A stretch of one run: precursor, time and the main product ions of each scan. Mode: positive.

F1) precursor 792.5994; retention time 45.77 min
68.976  6 | 146.981  44 | 147.984  6 | 161.133  5 | 164.008  8 | 177.001  5 | 184.073  78 | 185.079  7 | 226.952  6 | 362.922  6 | 430.923  6 | 490.354  5 | 545.458  5 | 587.539  24 | 588.544  12 | 609.522  18 | 610.530  9 | 611.494  5 | 611.534  7 | 613.517  8 | 669.441  14 | 725.559  6 | 728.523  47 | 729.523  9 | 731.499  11 | 732.271  5 | 732.506  14 | 733.515  100 | 734.516  38 | 735.298  5 | 735.516  24 | 736.508  8 | 737.542  6 | 754.520  5 | 754.568  10 | 790.557  11

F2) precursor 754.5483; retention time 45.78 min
76.022  6 | 125.132  6 | 146.982  100 | 148.987  8 | 164.008  7 | 164.992  8 | 184.073  38 | 203.179  12 | 226.952  14 | 269.224  10 | 287.234  8 | 294.355  6 | 307.299  14 | 308.303  15 | 361.273  67 | 362.278  31 | 363.276  10 | 389.307  14 | 392.286  11 | 393.298  7 | 441.236  12 | 500.292  6 | 549.495  12 | 551.502  10 | 570.518  7 | 571.468  41 | 572.468  13 | 573.481  13 | 613.549  10 | 614.581  7 | 693.476  9 | 695.459  41 | 696.462  18 | 697.474  32 | 698.468  10 | 740.552  11

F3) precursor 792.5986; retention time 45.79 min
146.982  45 | 149.134  6 | 163.992  5 | 164.010  7 | 184.073  100 | 185.076  10 | 226.949  25 | 242.928  5 | 307.306  13 | 430.911  8 | 491.398  5 | 571.496  7 | 587.541  22 | 588.540  9 | 589.550  9 | 609.523  21 | 610.526  10 | 613.517  5 | 653.550  7 | 669.442  8 | 670.459  6 | 725.563  7 | 726.539  6 | 728.520  39 | 729.527  13 | 731.490  13 | 732.503  6 | 733.517  84 | 733.623  5 | 734.515  53 | 735.522  22 | 736.520  6 | 767.595  5 | 788.633  6 | 790.515  7 | 790.566  13

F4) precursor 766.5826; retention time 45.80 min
97.067  2 | 120.088  2 | 120.967  3 | 124.998  3 | 146.982  23 | 164.007  11 | 184.073  100 | 185.078  4 | 195.002  6 | 226.950  15 | 362.926  5 | 363.933  3 | 430.912  5 | 498.897  4 | 559.541  2 | 561.521  9 | 562.517  3 | 583.502  4 | 584.513  3 | 588.490  2 | 603.531  2 | 627.526  2 | 628.529  3 | 707.501  39 | 708.504  15 | 709.507  4 | 710.515  3 | 711.498  3 | 741.580  2 | 766.573  20

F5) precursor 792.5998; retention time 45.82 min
111.115  5 | 127.152  4 | 146.982  60 | 184.073  100 | 185.074  7 | 198.975  7 | 226.952  12 | 227.948  4 | 362.929  10 | 505.221  5 | 585.525  6 | 587.540  16 | 589.531  5 | 607.510  4 | 609.519  19 | 610.523  9 | 611.505  4 | 612.490  4 | 613.535  5 | 649.503  5 | 669.441  7 | 670.443  5 | 724.613  4 | 725.543  6 | 728.519  47 | 729.526  13 | 731.490  7 | 733.512  91 | 734.515  38 | 735.510  19 | 736.526  7 | 736.547  8 | 737.531  8 | 740.554  6 | 789.580  4 | 790.568  6

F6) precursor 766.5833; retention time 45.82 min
146.981  19 | 164.007  7 | 184.073  100 | 185.076  2 | 195.004  6 | 226.950  9 | 294.934  3 | 362.929  5 | 498.902  2 | 561.520  8 | 562.526  3 | 583.501  2 | 584.507  3 | 625.525  2 | 707.498  26 | 708.501  11 | 709.496  6 | 764.535  2

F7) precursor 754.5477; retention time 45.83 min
135.119  12 | 146.982  89 | 155.009  9 | 164.010  18 | 184.073  43 | 185.071  9 | 203.181  18 | 226.947  21 | 267.218  9 | 307.297  19 | 339.287  9 | 361.272  100 | 362.278  32 | 362.922  9 | 363.289  11 | 389.309  10 | 392.291  17 | 393.296  11 | 441.234  11 | 549.486  27 | 550.487  10 | 571.468  35 | 572.472  18 | 573.485  13 | 574.467  9 | 611.523  12 | 612.545  10 | 694.513  10 | 695.462  63 | 696.445  10 | 697.474  11 | 698.478  11 | 709.510  9 | 728.507  9 | 740.530  9 | 752.569  9

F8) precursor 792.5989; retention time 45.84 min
95.087  4 | 97.101  6 | 125.133  5 | 146.982  32 | 158.960  7 | 164.009  5 | 164.984  4 | 179.980  4 | 184.042  4 | 184.073  100 | 185.078  10 | 198.973  6 | 226.952  14 | 362.923  7 | 430.912  7 | 587.538  13 | 588.540  14 | 589.550  7 | 609.520  30 | 611.529  5 | 669.429  10 | 670.442  6 | 681.484  5 | 728.521  32 | 729.524  8 | 731.506  4 | 732.504  6 | 733.515  97 | 734.517  37 | 735.520  29 | 736.529  7 | 737.526  10 | 746.516  5 | 789.614  6 | 790.574  9 | 792.589  85

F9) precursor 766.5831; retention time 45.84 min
120.965  3 | 146.982  22 | 147.982  3 | 148.987  3 | 153.161  2 | 164.008  10 | 164.992  3 | 184.046  2 | 184.074  100 | 195.002  10 | 226.951  13 | 294.933  4 | 362.928  9 | 389.306  3 | 430.913  7 | 561.522  4 | 563.506  2 | 583.503  5 | 585.511  2 | 587.505  5 | 603.590  2 | 625.491  3 | 631.393  2 | 681.468  3 | 681.513  3 | 707.409  2 | 707.496  45 | 708.499  18 | 709.522  4 | 710.499  3 | 711.494  4 | 712.515  3 | 728.523  4 | 764.545  3 | 766.572  28

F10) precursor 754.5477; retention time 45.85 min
117.068  8 | 119.086  9 | 146.982  100 | 158.960  11 | 161.130  8 | 164.007  11 | 164.992  10 | 184.074  37 | 203.179  17 | 226.951  13 | 270.232  9 | 285.221  7 | 294.315  8 | 307.297  16 | 361.271  90 | 362.274  24 | 363.282  10 | 389.302  7 | 390.304  12 | 392.291  12 | 393.302  15 | 549.481  18 | 551.511  7 | 571.471  52 | 572.466  15 | 573.484  27 | 669.460  8 | 694.513  12 | 695.466  25 | 696.468  23 | 697.478  13 | 698.464  9 | 711.378  8 | 740.565  8 | 752.571  9 | 754.539  33

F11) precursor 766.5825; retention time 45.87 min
120.966  3 | 124.086  2 | 125.000  5 | 146.982  19 | 147.985  2 | 149.133  2 | 163.150  2 | 164.009  12 | 182.868  2 | 184.073  100 | 185.077  3 | 195.002  9 | 226.953  17 | 296.840  2 | 362.928  6 | 430.914  6 | 561.522  4 | 562.533  6 | 583.510  8 | 584.499  3 | 585.517  2 | 587.493  2 | 609.535  3 | 625.505  3 | 627.537  3 | 681.479  3 | 707.325  3 | 707.501  43 | 708.502  15 | 709.507  6 | 710.508  4 | 711.498  4 | 728.517  2 | 740.539  3 | 741.574  3 | 766.573  44

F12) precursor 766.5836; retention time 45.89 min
146.982  17 | 158.962  3 | 164.008  17 | 164.989  2 | 184.073  100 | 185.073  4 | 195.003  4 | 226.952  16 | 339.295  2 | 362.924  6 | 430.913  5 | 480.442  2 | 561.524  7 | 562.522  4 | 565.545  2 | 583.506  7 | 584.512  2 | 625.529  2 | 626.512  3 | 669.439  2 | 681.481  2 | 707.498  21 | 708.502  19 | 709.511  4 | 710.493  3 | 711.486  2 | 740.552  2

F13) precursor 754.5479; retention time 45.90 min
109.103  8 | 119.086  9 | 143.082  7 | 146.982  70 | 158.965  9 | 162.958  9 | 164.010  24 | 173.140  7 | 184.074  32 | 203.181  11 | 226.950  15 | 307.300  9 | 361.274  100 | 362.278  26 | 389.306  12 | 390.261  6 | 392.293  31 | 414.275  6 | 439.209  8 | 441.238  11 | 476.309  8 | 549.486  17 | 551.507  7 | 570.517  8 | 571.473  38 | 572.484  9 | 573.476  25 | 574.482  13 | 613.560  9 | 694.515  14 | 695.458  42 | 696.460  19 | 697.475  22 | 698.469  7 | 709.508  7 | 710.410  7

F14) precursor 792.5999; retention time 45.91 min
92.993  4 | 111.117  6 | 137.131  4 | 146.982  40 | 158.960  4 | 184.073  100 | 185.079  14 | 185.997  4 | 198.968  7 | 226.952  13 | 341.293  5 | 430.913  5 | 473.286  5 | 545.450  5 | 549.484  4 | 587.535  16 | 588.537  13 | 589.544  4 | 609.519  14 | 610.519  4 | 611.581  6 | 634.877  5 | 670.448  5 | 696.477  5 | 707.500  6 | 728.519  54 | 731.498  6 | 732.497  6 | 733.512  74 | 734.516  47 | 735.532  20 | 736.524  7 | 737.558  6 | 789.597  4 | 790.532  6 | 790.576  7

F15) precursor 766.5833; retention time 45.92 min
120.967  3 | 141.163  4 | 146.982  16 | 158.962  3 | 164.007  11 | 184.073  100 | 185.079  4 | 195.004  11 | 226.951  18 | 265.259  2 | 362.925  9 | 430.910  6 | 561.521  8 | 562.528  4 | 583.493  7 | 583.521  4 | 584.510  2 | 625.514  3 | 627.529  3 | 707.497  36 | 708.502  11 | 708.608  2 | 709.505  8 | 711.494  4 | 711.547  2 | 724.497  2 | 740.565  4 | 766.575  33

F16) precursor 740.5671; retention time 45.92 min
125.006  3 | 129.986  2 | 142.915  2 | 146.982  9 | 158.967  4 | 164.008  6 | 184.073  100 | 185.081  4 | 195.003  2 | 226.950  4 | 265.964  3 | 362.920  3 | 430.912  3 | 535.511  11 | 536.511  4 | 537.522  3 | 545.467  2 | 557.490  7 | 558.491  2 | 599.511  2 | 601.516  5 | 603.533  9 | 669.472  3 | 681.484  22 | 681.943  2 | 682.478  15 | 683.486  7 | 740.557  21

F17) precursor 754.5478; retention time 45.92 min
95.089  9 | 97.067  6 | 109.102  6 | 111.118  8 | 119.086  9 | 121.101  8 | 133.096  6 | 146.981  100 | 147.985  6 | 164.009  9 | 184.074  32 | 203.180  6 | 226.951  15 | 269.233  7 | 308.300  8 | 337.279  6 | 361.273  86 | 362.275  26 | 392.294  25 | 393.293  9 | 498.288  6 | 549.484  10 | 550.520  8 | 551.502  7 | 570.516  6 | 571.466  31 | 571.523  8 | 572.474  13 | 573.482  10 | 694.517  16 | 695.464  29 | 696.464  26 | 697.474  14 | 698.483  10 | 709.501  7 | 710.391  6

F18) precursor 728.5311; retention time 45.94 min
107.083  2 | 125.007  3 | 146.981  100 | 147.987  7 | 164.008  5 | 164.995  3 | 177.978  3 | 179.184  2 | 184.073  87 | 185.074  4 | 226.951  4 | 239.242  2 | 294.310  3 | 316.901  2 | 339.289  5 | 340.288  6 | 441.239  4 | 472.269  3 | 473.303  2 | 478.327  4 | 522.259  2 | 523.345  3 | 523.470  19 | 524.477  10 | 545.453  36 | 545.581  3 | 546.454  24 | 547.455  3 | 590.526  2 | 669.446  50 | 670.447  15 | 671.442  5 | 685.428  3 | 725.573  3 | 726.559  3 | 728.520  60

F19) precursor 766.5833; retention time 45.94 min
146.982  20 | 158.970  2 | 164.010  7 | 184.073  100 | 185.074  3 | 195.003  4 | 226.953  11 | 362.929  7 | 430.910  3 | 487.259  2 | 561.525  8 | 562.524  4 | 565.548  3 | 566.508  3 | 583.503  5 | 584.504  2 | 623.489  2 | 647.500  2 | 705.466  2 | 705.499  3 | 706.480  2 | 707.493  47 | 708.502  24 | 709.508  7 | 710.489  2 | 723.487  3 | 728.513  2 | 741.555  2

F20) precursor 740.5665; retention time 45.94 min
101.126  2 | 124.998  2 | 146.983  15 | 164.006  6 | 183.850  2 | 183.964  2 | 184.073  100 | 185.078  5 | 194.998  3 | 226.950  5 | 239.233  2 | 265.961  5 | 363.288  3 | 364.938  2 | 430.904  3 | 464.358  2 | 535.503  7 | 536.508  4 | 555.339  2 | 557.484  3 | 558.489  3 | 571.474  3 | 601.526  3 | 603.528  4 | 681.483  34 | 682.485  14 | 683.492  9 | 685.404  2 | 695.456  3 | 740.559  28

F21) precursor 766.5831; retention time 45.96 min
120.969  3 | 125.001  2 | 141.162  2 | 146.982  15 | 151.945  2 | 158.967  3 | 164.008  6 | 164.991  2 | 180.013  2 | 183.921  2 | 184.073  100 | 185.076  3 | 195.003  5 | 226.952  13 | 294.938  3 | 362.927  9 | 401.250  2 | 430.909  4 | 561.524  11 | 562.522  6 | 583.503  2 | 584.509  5 | 625.509  3 | 626.516  2 | 669.444  2 | 705.483  3 | 707.498  37 | 708.504  12 | 709.507  5 | 710.505  2 | 723.473  2 | 729.537  2 | 766.573  37

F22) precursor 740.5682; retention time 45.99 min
90.976  2 | 124.997  3 | 146.981  18 | 158.965  4 | 162.956  4 | 164.006  7 | 184.074  100 | 185.076  5 | 186.125  3 | 226.951  7 | 259.034  2 | 265.959  2 | 381.296  3 | 535.505  12 | 536.506  4 | 538.578  2 | 545.447  2 | 557.499  6 | 558.492  2 | 559.518  2 | 601.517  2 | 603.520  2 | 603.538  2 | 681.483  21 | 682.488  9 | 683.483  3 | 695.465  3 | 740.562  26

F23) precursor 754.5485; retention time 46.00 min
104.111  6 | 111.120  8 | 129.055  6 | 146.981  100 | 164.007  18 | 184.074  45 | 203.178  12 | 226.948  7 | 269.223  9 | 307.300  10 | 308.302  9 | 361.272  77 | 362.278  20 | 363.280  10 | 390.306  8 | 392.295  24 | 393.295  8 | 466.329  7 | 478.329  7 | 549.488  11 | 550.491  7 | 571.470  25 | 572.469  14 | 573.485  11 | 611.539  16 | 613.549  8 | 614.546  6 | 694.510  14 | 695.459  41 | 696.463  17 | 697.475  14 | 698.480  7 | 711.375  6 | 744.610  6 | 752.553  6 | 754.541  41

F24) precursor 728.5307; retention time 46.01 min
146.982  100 | 158.965  3 | 164.007  4 | 184.073  94 | 185.078  4 | 188.151  3 | 211.203  3 | 226.950  12 | 279.269  4 | 330.290  3 | 339.290  16 | 362.274  5 | 362.927  5 | 392.288  3 | 413.206  4 | 413.263  3 | 441.232  7 | 442.252  3 | 450.302  4 | 451.303  4 | 472.279  4 | 523.467  17 | 524.478  7 | 542.482  4 | 543.244  3 | 545.452  53 | 546.454  19 | 587.540  4 | 666.486  4 | 669.183  3 | 669.446  46 | 670.451  21 | 671.434  6 | 682.473  3 | 685.443  10 | 686.432  9

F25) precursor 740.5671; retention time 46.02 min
70.913  2 | 139.145  2 | 146.983  17 | 162.954  3 | 164.007  3 | 184.039  2 | 184.073  100 | 185.073  6 | 186.080  3 | 195.003  3 | 226.948  3 | 381.301  3 | 535.507  11 | 536.507  4 | 557.490  3 | 599.497  3 | 601.516  2 | 603.532  3 | 604.484  3 | 681.480  23 | 682.486  9 | 682.555  3 | 683.490  4 | 728.519  3 | 738.507  2 | 740.556  31

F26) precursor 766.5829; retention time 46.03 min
120.967  2 | 146.983  21 | 158.964  4 | 164.007  7 | 184.074  100 | 185.080  5 | 195.003  11 | 225.259  2 | 226.951  11 | 362.922  5 | 430.915  4 | 444.269  2 | 561.525  9 | 562.533  5 | 583.507  7 | 625.524  2 | 705.481  2 | 707.496  26 | 708.501  17 | 709.504  3 | 711.520  4 | 741.534  2 | 764.555  2

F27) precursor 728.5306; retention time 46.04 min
104.109  4 | 124.922  2 | 146.982  100 | 153.166  2 | 164.010  2 | 164.988  3 | 172.108  2 | 184.074  66 | 185.078  3 | 226.956  2 | 307.306  2 | 339.285  11 | 362.272  2 | 362.923  2 | 364.267  2 | 413.206  5 | 450.297  2 | 472.287  3 | 523.474  16 | 524.468  9 | 543.480  3 | 545.453  36 | 546.456  10 | 547.451  2 | 548.459  2 | 665.570  2 | 666.476  3 | 669.445  32 | 670.451  11 | 671.450  7 | 685.442  5 | 686.430  4 | 725.551  3 | 728.521  49

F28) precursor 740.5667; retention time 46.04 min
91.058  2 | 146.982  10 | 164.010  3 | 184.073  100 | 185.075  6 | 195.002  2 | 226.954  8 | 265.962  3 | 313.271  2 | 381.295  4 | 382.301  2 | 430.907  2 | 523.469  2 | 535.498  4 | 536.508  5 | 557.493  3 | 575.489  3 | 597.496  3 | 601.513  2 | 603.546  2 | 603.605  2 | 681.486  23 | 682.483  9 | 683.485  4 | 697.461  3 | 738.501  2

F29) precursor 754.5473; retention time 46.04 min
105.068  7 | 119.084  8 | 121.104  8 | 146.982  93 | 164.007  17 | 171.117  9 | 177.160  8 | 184.073  51 | 226.951  12 | 235.015  7 | 269.224  7 | 270.228  8 | 307.305  7 | 309.302  8 | 361.274  100 | 362.275  24 | 362.923  17 | 363.295  9 | 389.296  10 | 390.304  7 | 392.292  23 | 466.323  7 | 549.482  10 | 551.535  8 | 571.470  41 | 572.466  19 | 573.488  15 | 611.550  7 | 613.540  10 | 614.543  7 | 694.520  7 | 695.465  48 | 696.472  25 | 697.474  17 | 698.476  8 | 740.559  12

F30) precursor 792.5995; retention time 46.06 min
111.118  3 | 125.000  3 | 125.133  3 | 146.982  54 | 164.006  6 | 184.074  54 | 185.074  11 | 198.971  5 | 226.949  6 | 305.287  5 | 378.891  4 | 379.936  3 | 486.303  4 | 523.471  5 | 585.521  4 | 587.540  25 | 588.545  8 | 607.499  6 | 609.522  15 | 610.518  5 | 669.436  10 | 695.525  4 | 728.520  32 | 728.634  3 | 729.525  4 | 731.493  7 | 731.997  4 | 733.514  77 | 734.521  25 | 735.518  13 | 736.540  3 | 766.591  4 | 767.573  3 | 789.628  4 | 790.569  5 | 792.589  100

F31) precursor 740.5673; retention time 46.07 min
86.100  3 | 120.974  2 | 124.999  3 | 137.131  2 | 141.162  2 | 142.165  3 | 146.982  12 | 164.009  3 | 184.073  100 | 185.077  4 | 186.083  5 | 195.004  4 | 206.063  2 | 226.952  7 | 242.935  2 | 330.975  2 | 381.293  4 | 535.514  11 | 557.492  5 | 558.492  2 | 598.493  2 | 601.530  4 | 666.478  3 | 681.485  23 | 682.487  10 | 683.483  4 | 683.554  2

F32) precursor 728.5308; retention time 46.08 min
104.112  3 | 123.117  2 | 146.982  97 | 147.985  9 | 148.982  2 | 164.008  4 | 164.990  5 | 184.074  100 | 185.078  6 | 226.953  4 | 234.010  2 | 339.290  10 | 340.290  5 | 392.289  4 | 413.203  7 | 441.242  5 | 446.914  3 | 478.324  3 | 523.472  23 | 524.476  10 | 525.475  3 | 542.497  5 | 543.486  4 | 545.454  55 | 546.463  20 | 547.463  4 | 548.456  3 | 666.480  4 | 667.481  3 | 669.447  41 | 670.452  24 | 671.450  8 | 685.431  4 | 686.445  6 | 725.564  3 | 728.520  44

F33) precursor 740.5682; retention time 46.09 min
111.118  3 | 124.999  3 | 146.982  12 | 158.961  3 | 164.007  6 | 184.074  100 | 185.080  3 | 194.996  3 | 226.950  4 | 245.112  2 | 265.967  3 | 381.294  12 | 382.300  3 | 430.921  3 | 535.505  6 | 536.518  2 | 562.527  3 | 601.529  4 | 681.486  24 | 682.486  11 | 683.474  2 | 695.475  2 | 737.548  2

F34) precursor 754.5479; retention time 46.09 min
117.072  9 | 146.982  100 | 164.009  14 | 184.073  35 | 203.180  18 | 226.952  11 | 269.229  9 | 279.265  7 | 294.935  8 | 307.301  7 | 358.319  5 | 361.274  88 | 362.278  14 | 362.922  5 | 389.301  11 | 392.294  11 | 393.298  15 | 418.257  6 | 466.339  15 | 467.333  7 | 549.489  13 | 550.484  11 | 551.493  15 | 571.473  45 | 572.481  7 | 573.484  19 | 611.544  6 | 613.550  6 | 694.528  11 | 695.463  28 | 696.459  25 | 697.489  20 | 698.478  5 | 710.391  8 | 740.555  5 | 754.539  30

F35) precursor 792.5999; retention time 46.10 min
86.098  4 | 120.965  4 | 124.998  4 | 146.982  27 | 164.007  6 | 165.165  4 | 184.073  64 | 185.076  8 | 198.975  5 | 226.952  7 | 362.933  7 | 430.916  4 | 490.351  4 | 491.357  3 | 524.458  4 | 573.476  4 | 587.538  21 | 588.543  11 | 609.524  13 | 610.508  8 | 611.512  6 | 669.450  10 | 697.566  3 | 707.489  5 | 725.567  4 | 726.523  3 | 728.519  29 | 729.542  6 | 732.508  8 | 733.515  98 | 734.516  39 | 735.520  14 | 736.513  3 | 740.569  5 | 755.564  4 | 792.589  100

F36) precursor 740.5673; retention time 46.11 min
120.964  7 | 125.000  3 | 137.130  2 | 146.981  16 | 155.175  2 | 158.966  2 | 164.008  3 | 169.057  2 | 184.073  100 | 185.074  3 | 195.004  4 | 211.212  2 | 219.801  2 | 226.949  5 | 233.226  2 | 279.309  2 | 307.289  2 | 336.948  2 | 381.297  6 | 535.511  8 | 536.511  3 | 571.462  2 | 601.497  2 | 603.529  2 | 681.481  30 | 682.483  7 | 683.481  3 | 683.493  5 | 740.557  17

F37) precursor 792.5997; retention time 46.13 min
104.105  4 | 146.982  53 | 164.011  5 | 184.004  4 | 184.072  93 | 185.076  13 | 198.976  6 | 226.951  17 | 242.933  4 | 373.238  4 | 383.299  4 | 435.350  5 | 515.286  4 | 523.466  5 | 545.452  5 | 587.545  15 | 588.549  6 | 589.556  7 | 609.524  17 | 610.519  5 | 695.477  5 | 725.551  6 | 728.515  29 | 729.518  10 | 733.514  100 | 733.756  6 | 734.517  48 | 735.516  28 | 736.530  11 | 737.508  11 | 737.540  5 | 738.551  7 | 741.577  4 | 754.519  4 | 774.509  5 | 790.573  6

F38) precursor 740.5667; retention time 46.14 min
97.034  2 | 146.981  12 | 147.982  2 | 164.008  6 | 164.990  3 | 170.967  2 | 184.073  100 | 185.077  4 | 194.999  2 | 225.261  2 | 226.953  5 | 242.930  4 | 245.220  2 | 270.975  3 | 337.259  4 | 363.291  2 | 381.299  2 | 382.297  3 | 535.508  7 | 537.508  3 | 557.493  8 | 558.494  3 | 603.530  3 | 681.482  23 | 682.484  8 | 683.484  4 | 740.559  15

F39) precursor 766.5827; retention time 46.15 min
146.981  23 | 147.985  3 | 155.182  3 | 164.008  11 | 184.074  100 | 185.075  7 | 195.003  8 | 226.953  10 | 227.956  2 | 362.925  7 | 430.912  4 | 561.529  8 | 583.502  6 | 584.507  3 | 707.497  41 | 708.500  22 | 709.508  6 | 710.486  3 | 711.515  3 | 728.514  3 | 740.560  2 | 766.572  40

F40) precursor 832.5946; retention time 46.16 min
146.981  74 | 162.957  14 | 184.073  86 | 185.080  16 | 202.794  15 | 206.052  16 | 226.952  34 | 342.307  14 | 361.266  19 | 362.926  25 | 381.255  14 | 430.910  32 | 463.386  15 | 488.863  17 | 554.262  16 | 566.887  21 | 628.528  21 | 649.515  86 | 650.522  40 | 651.527  18 | 653.534  24 | 707.492  20 | 729.514  19 | 740.536  22 | 766.569  100 | 767.571  53 | 771.469  21 | 773.515  86 | 774.507  33 | 774.586  50 | 775.541  20 | 776.588  19 | 777.535  29 | 785.553  17 | 792.593  17 | 795.571  20

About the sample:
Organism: Homo sapiens
Instrument: maXis
Sample: material: sputum; clinical group: cystic fibrosis; method: maXis instrument, HPLC
Project: CF sputum HPLC CF v non-CF maxis
MassIVE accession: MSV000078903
